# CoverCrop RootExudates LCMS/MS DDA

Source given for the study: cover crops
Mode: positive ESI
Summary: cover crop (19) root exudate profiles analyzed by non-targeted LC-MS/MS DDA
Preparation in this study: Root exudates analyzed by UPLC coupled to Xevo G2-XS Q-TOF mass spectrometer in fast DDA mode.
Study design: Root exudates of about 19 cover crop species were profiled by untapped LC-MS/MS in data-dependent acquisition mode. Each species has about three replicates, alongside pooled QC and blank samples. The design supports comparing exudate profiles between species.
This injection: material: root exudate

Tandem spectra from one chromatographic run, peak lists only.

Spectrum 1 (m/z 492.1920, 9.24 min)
Product m/z|Intensity
130.063|6
330.130|16
332.141|100
333.142|16
410.129|10

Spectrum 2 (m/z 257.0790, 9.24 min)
Product m/z|Intensity
109.994|40
111.124|74
115.049|30
132.087|34
140.052|26
149.119|26
155.064|31
155.071|56
167.060|34
170.072|26
173.096|30
175.095|30
201.168|30
210.137|65
211.057|100
228.081|49
230.090|37
230.244|26
239.149|33
240.177|77
241.101|46
242.093|51

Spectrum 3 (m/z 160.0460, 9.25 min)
Product m/z|Intensity
89.039|26
89.045|14
90.049|23
101.039|10
102.042|11
102.049|10
103.049|12
116.046|6
116.060|12
117.056|80
117.063|100
118.053|6
118.058|6
120.084|6
128.052|5
129.059|16
132.061|8
144.046|14
144.085|6
145.050|9
146.054|7
146.066|11

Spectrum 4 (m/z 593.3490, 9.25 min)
Product m/z|Intensity
115.075|67
133.089|84
145.059|57
224.108|63
255.064|51
281.248|53
282.319|61
318.290|49
331.181|49
337.164|49
348.118|61
353.221|65
371.148|100
398.120|73
449.336|49
477.304|67
510.159|59
514.219|55
529.445|63
553.203|49
553.280|51
571.725|49

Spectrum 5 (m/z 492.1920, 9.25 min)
Product m/z|Intensity
130.062|4
330.127|18
331.125|5
332.139|100
333.146|16
410.133|12

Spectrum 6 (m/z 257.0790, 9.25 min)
Product m/z|Intensity
67.056|54
102.047|54
109.103|53
111.122|65
134.059|49
145.104|63
155.067|67
156.046|67
170.100|47
171.117|78
197.026|84
199.027|54
200.134|56
202.127|68
211.050|82
212.060|100
215.127|58
216.086|82
229.081|98
229.092|77
255.094|72
257.076|60

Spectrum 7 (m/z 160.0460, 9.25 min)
Product m/z|Intensity
76.026|7
77.038|8
89.035|6
89.042|11
90.038|11
90.045|26
90.053|7
91.057|7
102.045|26
102.052|6
115.054|7
116.058|6
117.057|100
118.060|11
128.050|32
128.062|5
129.056|28
144.075|9
145.049|18
145.059|5

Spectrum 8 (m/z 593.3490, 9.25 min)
Product m/z|Intensity
194.093|20
209.118|24
210.025|29
248.020|21
255.108|20
273.102|20
275.715|100
277.200|22
289.117|26
314.185|35
323.162|23
346.248|20
361.165|23
373.115|20
386.211|20
435.290|24
482.236|34
531.207|28
559.110|23
564.189|28
575.403|23
577.371|20

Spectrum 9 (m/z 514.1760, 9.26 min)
Product m/z|Intensity
239.081|5
340.135|5
351.130|100
354.111|7
354.129|27
355.132|5
392.158|37
412.152|5
452.171|5
483.182|7

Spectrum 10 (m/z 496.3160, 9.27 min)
Product m/z|Intensity
104.106|29
104.114|14
184.074|100
478.333|5
478.350|5

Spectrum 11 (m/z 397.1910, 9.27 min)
Product m/z|Intensity
357.146|100

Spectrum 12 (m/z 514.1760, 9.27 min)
Product m/z|Intensity
221.228|5
351.131|100
354.124|20
355.140|6
369.164|4
392.158|40
412.146|4
452.175|5
483.172|5
484.179|4

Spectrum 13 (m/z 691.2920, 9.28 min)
Product m/z|Intensity
133.091|6
160.089|6
229.051|4
270.233|4
297.222|6
329.067|5
357.150|100
358.155|6
426.179|5
442.258|6
461.155|5
469.006|5
573.201|5
630.159|13
631.177|4

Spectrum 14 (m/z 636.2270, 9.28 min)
Product m/z|Intensity
330.106|5
430.132|7
445.150|29
446.155|10
461.142|45
462.153|12
476.167|100
477.169|40
636.234|5

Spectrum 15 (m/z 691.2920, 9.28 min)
Product m/z|Intensity
327.085|3
340.158|3
357.154|63
424.858|3
425.127|3
501.189|5
520.964|4
578.333|3
599.132|3
600.147|3
630.165|4
651.353|3
655.356|3
691.301|100

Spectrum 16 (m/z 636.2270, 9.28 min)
Product m/z|Intensity
430.138|9
445.143|20
461.140|32
461.163|10
462.149|13
476.168|100
477.180|28

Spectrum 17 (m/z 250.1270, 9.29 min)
Product m/z|Intensity
95.092|9
153.066|8
160.128|8
165.071|14
166.076|10
180.090|13
180.098|12
182.073|9
194.091|8
194.113|10
195.123|18
207.103|31
208.106|19
208.119|37
218.107|11
221.096|10
221.121|100
222.130|16
234.102|8
234.130|8
235.132|37
236.117|11

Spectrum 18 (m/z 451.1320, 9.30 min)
Product m/z|Intensity
120.073|46
130.072|84
133.107|100
161.096|37
190.092|66
191.039|45
209.074|81
241.233|43
254.917|58
260.113|52
270.148|60
275.122|57
305.146|75
307.212|43
309.352|48
327.036|34
351.143|39
387.158|58
389.148|42
391.148|60
391.235|48
433.251|36

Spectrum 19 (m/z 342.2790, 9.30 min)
Product m/z|Intensity
105.075|30
119.020|43
119.052|28
127.056|28
131.087|39
160.098|28
161.126|32
184.066|43
199.100|38
209.073|71
219.112|30
227.144|32
247.160|43
260.127|51
286.257|48
299.278|80
301.080|100
301.163|48
301.174|29
301.245|63
324.260|52
327.124|64

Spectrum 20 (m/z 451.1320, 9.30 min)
Product m/z|Intensity
129.074|45
130.066|100
136.086|37
148.124|37
157.103|36
217.172|48
227.183|67
238.109|91
268.232|37
269.072|37
281.175|79
287.150|43
351.141|55
357.119|45
357.996|42
370.175|51
377.105|100
379.206|37
390.242|54
390.297|45
411.141|46
433.232|45

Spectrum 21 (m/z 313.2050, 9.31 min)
Product m/z|Intensity
109.105|79
113.118|30
113.978|47
125.138|100
152.060|33
163.118|40
182.944|34
201.066|34
217.158|36
225.126|30
228.069|36
240.128|43
241.123|30
253.111|37
270.224|87
273.105|43
274.155|33
279.241|97
280.137|33
281.099|31
294.336|40
297.164|34

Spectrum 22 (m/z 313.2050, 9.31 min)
Product m/z|Intensity
81.072|22
105.073|30
131.090|37
151.157|31
157.148|100
171.083|24
171.117|23
183.125|29
186.904|26
204.091|28
211.110|28
220.089|31
236.122|30
239.079|31
244.202|39
271.164|24
273.103|37
273.124|41
273.249|62
282.045|24
296.165|46
299.108|32

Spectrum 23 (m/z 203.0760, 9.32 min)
Product m/z|Intensity
105.070|62
115.058|23
121.066|45
128.061|31
128.069|21
130.075|18
131.051|28
141.073|53
142.078|81
145.065|100
146.068|49
146.076|82
159.080|16
160.088|29
161.096|92
161.104|27
170.073|39
173.062|18
174.069|34
175.080|19
185.103|30
188.082|28

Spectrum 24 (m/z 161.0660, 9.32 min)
Product m/z|Intensity
79.059|9
91.055|27
103.053|27
104.062|14
105.066|24
105.075|74
107.051|9
115.057|8
117.068|20
117.076|15
121.067|59
127.053|10
127.062|7
128.062|21
128.067|15
131.050|100
131.058|21
132.060|8
133.103|7
145.065|47
146.076|84
146.096|12

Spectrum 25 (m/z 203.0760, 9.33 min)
Product m/z|Intensity
105.072|92
115.056|22
119.086|17
121.067|38
128.060|31
129.073|36
131.050|34
133.099|17
141.068|40
142.075|33
142.083|34
145.065|71
146.073|69
146.078|27
147.079|29
159.079|20
160.091|19
161.096|100
169.069|19
170.074|51
174.070|52
185.100|39

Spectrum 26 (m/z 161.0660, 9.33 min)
Product m/z|Intensity
77.037|16
91.057|30
93.069|11
103.052|21
105.066|36
105.073|70
115.054|20
116.064|13
121.066|88
127.050|19
127.060|14
128.066|22
131.050|100
131.084|11
132.057|23
133.063|10
133.103|26
145.064|48
145.073|37
146.073|84
146.081|28
147.074|11

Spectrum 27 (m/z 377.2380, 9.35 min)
Product m/z|Intensity
164.923|6
207.180|8
216.100|7
243.219|14
260.094|9
263.103|9
276.098|7
279.199|7
289.251|65
290.254|11
293.143|8
317.131|7
319.221|8
330.896|7
331.261|17
346.168|15
359.260|100
359.359|7
360.148|8
360.242|8
360.257|13
360.268|13

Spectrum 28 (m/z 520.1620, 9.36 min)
Product m/z|Intensity
280.100|8
281.107|17
311.111|6
399.132|8
426.124|10
427.131|40
428.137|17
429.145|4
458.148|100
459.138|4
459.156|20

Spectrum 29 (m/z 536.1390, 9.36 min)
Product m/z|Intensity
158.103|6
206.122|7
239.904|5
296.071|25
297.083|11
323.157|8
327.093|51
328.089|6
359.069|9
377.235|6
420.212|6
443.093|10
443.118|7
447.118|6
463.720|6
464.335|6
474.127|100
475.123|51
476.388|5
477.126|6
490.193|6
506.191|7

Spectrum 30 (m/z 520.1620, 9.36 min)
Product m/z|Intensity
280.098|8
281.106|17
311.118|7
398.129|9
399.136|10
426.121|11
427.129|30
428.135|16
458.148|100
459.152|24

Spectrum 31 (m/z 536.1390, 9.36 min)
Product m/z|Intensity
160.079|6
205.054|4
236.110|6
297.079|8
298.075|5
327.085|15
327.101|17
328.095|5
418.133|4
434.242|5
443.089|4
443.109|12
451.262|5
474.123|100
475.114|20
475.132|31
476.795|6
506.151|4
518.340|5

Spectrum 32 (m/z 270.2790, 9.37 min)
Product m/z|Intensity
57.068|15
77.007|16
81.070|21
83.086|20
95.085|31
115.055|14
137.131|25
161.111|15
168.082|15
171.103|24
185.122|100
186.092|37
186.129|18
200.104|18
205.109|23
209.128|17
210.127|19
214.120|15
214.128|32
228.139|23
243.091|26
252.176|35

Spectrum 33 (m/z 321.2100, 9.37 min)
Product m/z|Intensity
102.026|26
121.101|83
130.056|29
131.087|26
147.121|28
175.150|27
181.120|58
195.111|30
208.072|40
220.087|33
227.167|27
238.917|39
240.024|35
258.062|28
259.086|100
259.095|44
259.114|36
274.086|50
289.126|39
290.204|28
303.257|46
306.217|38

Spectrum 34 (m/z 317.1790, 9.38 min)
Product m/z|Intensity
118.073|37
126.975|32
133.103|30
135.093|33
141.082|72
159.117|43
165.095|36
191.057|33
200.148|30
219.191|60
232.099|30
232.214|54
235.105|37
241.090|29
243.201|31
244.040|31
246.215|29
273.260|48
275.227|35
276.223|78
276.241|100
285.097|33

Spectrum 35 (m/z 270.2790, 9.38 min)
Product m/z|Intensity
95.088|20
109.101|28
123.116|28
137.136|24
145.103|30
165.165|23
167.077|14
172.075|17
172.108|19
179.187|21
184.119|62
185.120|100
186.094|37
199.119|30
199.145|16
200.111|62
214.118|17
228.139|25
242.086|16
252.174|54
255.208|22
268.177|16

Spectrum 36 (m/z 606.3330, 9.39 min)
Product m/z|Intensity
177.110|11
359.180|31
373.217|13
387.183|26
387.200|11
391.202|29
391.219|17
392.210|19
405.234|20
419.209|100
420.205|37
423.240|40
433.225|12
451.224|42
451.243|75
465.249|31
483.262|28
484.279|12
515.296|19
529.305|17
576.203|13
592.970|11

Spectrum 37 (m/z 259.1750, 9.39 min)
Product m/z|Intensity
69.070|23
69.077|29
79.056|11
81.074|14
85.067|18
136.930|21
136.935|11
143.086|19
157.102|11
168.077|30
175.060|14
183.067|11
188.116|12
204.078|23
204.088|19
216.124|11
229.098|13
231.095|29
243.114|19
244.110|53
245.116|100
245.133|37

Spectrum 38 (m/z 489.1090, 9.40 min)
Product m/z|Intensity
155.016|34
267.084|25
276.117|25
276.135|35
287.124|25
301.145|45
310.099|24
352.195|33
354.667|32
366.110|39
367.118|100
369.193|47
372.153|31
372.196|28
408.125|40
412.153|31
418.149|29
426.135|83
458.162|35
459.168|29
459.196|30
471.387|26

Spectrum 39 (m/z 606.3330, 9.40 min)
Product m/z|Intensity
273.115|11
274.078|11
359.194|36
391.214|73
419.208|100
420.217|55
423.225|17
423.253|29
433.227|43
438.262|13
451.222|57
451.239|58
452.228|31
453.117|13
465.236|21
465.253|47
497.256|11
497.286|11
515.293|16
545.245|13
576.226|20
606.335|18

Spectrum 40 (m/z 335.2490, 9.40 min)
Product m/z|Intensity
81.075|75
83.090|46
89.013|85
89.060|100
119.049|45
135.120|51
137.134|92
156.072|46
163.086|48
163.117|60
171.123|65
179.079|85
185.131|68
208.116|49
221.125|68
233.231|58
263.146|43
263.181|51
274.108|66
280.110|40
295.204|91
319.232|43

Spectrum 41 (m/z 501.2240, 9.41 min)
Product m/z|Intensity
110.036|29
123.044|48
132.080|14
175.041|14
209.082|18
210.088|100
211.092|31
212.100|14
217.974|21
225.119|22
225.128|11
258.792|14
271.111|12
304.121|13
305.151|13
313.132|33
327.158|28
335.140|18
371.213|25
443.766|12
445.698|22
473.306|14

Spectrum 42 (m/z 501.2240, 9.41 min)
Product m/z|Intensity
110.028|22
110.035|64
130.068|49
137.061|33
157.125|30
169.039|27
185.009|22
194.064|33
210.076|34
210.090|100
261.188|39
273.099|25
292.123|25
307.060|33
349.171|24
349.261|34
388.166|24
397.240|30
416.179|43
419.109|64
457.234|29
461.211|42

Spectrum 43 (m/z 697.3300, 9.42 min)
Product m/z|Intensity
110.025|6
160.077|9
202.121|8
210.086|100
210.101|26
211.087|7
309.134|11
310.144|11
311.145|13
336.145|12
357.067|7
387.145|7
409.190|37
411.206|16
412.205|6
475.327|7
531.990|6
569.354|8
594.880|6
597.290|10
604.187|8
667.218|6

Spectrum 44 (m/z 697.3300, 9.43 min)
Product m/z|Intensity
110.036|6
210.086|100
211.091|7
310.128|7
310.142|13
319.678|4
321.242|5
325.087|5
409.166|6
409.184|19
417.259|4
426.111|11
471.164|5
505.106|6
521.691|5
546.029|16
566.310|5
597.277|6
606.133|5
641.365|8
667.334|9
688.417|5

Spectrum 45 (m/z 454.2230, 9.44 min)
Product m/z|Intensity
124.050|9
138.066|100
139.008|10
139.070|37
156.070|10
173.142|10
237.108|49
238.115|15
239.123|36
239.138|13
240.124|26
240.144|8
241.129|11
253.116|13
260.100|9
275.128|13
295.093|11
338.185|23
354.217|16
357.141|12
372.168|10
423.116|9

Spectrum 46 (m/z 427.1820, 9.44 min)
Product m/z|Intensity
120.105|38
123.048|36
130.062|31
144.101|27
184.105|31
214.108|64
215.178|27
226.163|29
227.097|29
235.159|47
284.142|45
295.123|29
306.083|32
309.286|32
323.208|29
323.319|100
324.311|29
324.331|52
342.145|34
371.154|32
387.203|54
409.180|30

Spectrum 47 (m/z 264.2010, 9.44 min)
Product m/z|Intensity
79.053|26
91.054|17
112.077|21
121.099|17
121.107|19
123.118|17
135.118|17
141.114|17
180.140|29
203.078|44
205.176|16
207.105|29
208.116|29
218.099|20
221.121|42
222.133|100
223.128|17
235.131|79
235.138|36
249.063|22
262.212|21
262.225|23

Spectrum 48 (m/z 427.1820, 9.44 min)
Product m/z|Intensity
86.098|33
121.111|40
123.120|42
159.127|46
163.083|67
176.976|100
181.095|39
199.094|36
220.096|33
230.119|42
241.115|43
289.193|48
297.200|37
345.226|36
346.176|94
367.206|72
375.313|82
381.167|48
387.190|60
390.306|46
410.257|42
421.205|39

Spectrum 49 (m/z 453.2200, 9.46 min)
Product m/z|Intensity
138.068|100
237.106|13
237.114|22
237.133|5
238.123|18
239.129|25

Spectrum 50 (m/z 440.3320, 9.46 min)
Product m/z|Intensity
85.099|7
87.047|10
89.059|100
89.067|14
128.070|5
133.085|85
134.091|5
151.092|4
177.112|21
193.099|5
195.132|13
239.146|12
239.156|10
283.169|6
283.183|17
357.149|8
358.149|8
358.166|4
359.157|4
399.235|5

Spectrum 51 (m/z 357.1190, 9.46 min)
Product m/z|Intensity
80.062|23
88.083|33
105.075|40
123.014|23
133.101|16
143.095|20
149.006|18
156.093|37
173.068|21
205.167|23
207.146|22
211.093|25
219.101|29
227.097|18
229.098|18
231.088|16
269.161|41
296.116|61
311.127|25
316.250|18
317.193|100
317.216|25

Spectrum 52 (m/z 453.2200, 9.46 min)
Product m/z|Intensity
123.042|12
123.048|10
138.065|100
139.067|5
235.100|5
237.110|50
238.119|32
238.134|6
239.117|9
239.129|16
240.125|6
240.134|9
275.125|4
331.164|5
353.194|8
371.160|8
391.113|8
409.246|6

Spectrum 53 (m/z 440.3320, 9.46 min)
Product m/z|Intensity
71.089|10
85.098|4
89.061|100
89.068|15
93.072|5
133.084|82
133.093|33
134.089|5
177.112|31
177.127|8
195.118|4
283.174|25
283.187|10
309.275|8
331.014|5
341.266|4
357.146|14
358.146|18
358.165|19
359.142|5
359.158|5
440.335|4

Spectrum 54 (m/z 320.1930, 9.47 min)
Product m/z|Intensity
103.052|24
109.100|24
116.059|55
121.067|26
123.112|24
123.119|24
127.064|23
131.095|29
141.064|44
142.087|34
153.072|25
197.066|25
203.088|40
217.085|42
219.064|30
257.106|56
257.126|30
258.124|100
259.091|85
279.098|32
289.100|55
303.193|32

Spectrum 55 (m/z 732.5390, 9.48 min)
Product m/z|Intensity
59.048|20
115.079|19
117.093|100
118.094|9
160.078|10
175.135|61
176.143|14
233.178|59
258.125|9
291.221|20
292.218|9
349.254|12
502.189|10
638.750|8
643.431|7
650.396|16
691.294|32
691.334|24
692.319|26
692.345|9
693.321|8
732.545|17

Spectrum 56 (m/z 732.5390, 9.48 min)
Product m/z|Intensity
59.047|8
59.052|6
115.076|9
117.092|100
160.076|8
175.133|97
176.134|6
233.178|28
236.117|6
291.212|9
291.225|11
349.262|16
354.193|9
407.301|7
639.479|6
691.314|24
692.311|27
693.324|5
701.309|8
715.550|8
716.527|8
732.547|30

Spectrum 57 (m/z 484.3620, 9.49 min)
Product m/z|Intensity
89.060|36
89.067|15
133.087|100
133.095|24
177.110|20
177.118|14
178.124|5
239.148|8
327.200|12

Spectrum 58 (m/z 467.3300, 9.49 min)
Product m/z|Intensity
85.106|23
89.062|100
133.087|95
146.028|14
151.113|18
160.076|17
160.082|27
185.106|24
223.132|18
257.106|22
258.122|26
281.194|19
361.148|16
386.122|17
413.241|14
418.150|22
427.217|30
431.259|19
440.144|20
451.315|19
459.438|22
467.331|32

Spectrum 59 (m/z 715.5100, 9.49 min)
Product m/z|Intensity
59.053|21
89.067|8
115.070|6
115.077|10
117.092|100
160.076|11
175.130|63
175.140|26
176.144|8
257.106|5
402.216|5
473.184|6
497.242|5
540.259|5
556.196|5
591.009|6
607.331|5
636.323|9
655.429|5
657.880|7
675.144|5
687.381|7

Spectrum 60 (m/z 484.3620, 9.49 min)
Product m/z|Intensity
85.104|7
89.060|61
133.085|100
134.093|9
136.071|4
141.164|11
177.112|12
177.122|5
221.136|6
283.183|7
327.204|26

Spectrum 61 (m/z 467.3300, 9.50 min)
Product m/z|Intensity
89.059|100
89.070|32
120.045|13
130.063|12
131.065|10
133.086|89
148.044|15
149.049|10
173.088|12
177.110|14
249.107|14
255.098|19
257.107|18
258.115|12
259.092|13
261.103|69
266.165|12
358.144|17
377.154|10
378.271|19
387.117|11
467.335|12

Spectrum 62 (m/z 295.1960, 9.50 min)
Product m/z|Intensity
67.056|28
79.053|34
79.059|41
81.036|48
81.068|21
81.072|30
91.052|31
91.057|89
91.063|60
93.071|92
93.076|35
95.051|100
95.086|48
105.071|78
107.084|47
117.072|45
119.085|46
133.100|33
151.112|23
161.137|42
165.130|33
277.220|34

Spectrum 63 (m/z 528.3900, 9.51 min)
Product m/z|Intensity
85.102|8
89.060|37
89.068|6
133.086|100
141.170|6
160.078|6
177.109|16
177.119|20
207.091|4
239.148|5
283.176|6
327.204|5
335.199|5
369.182|6
371.222|10
371.242|16
371.253|5
372.245|4
402.175|7
499.246|4
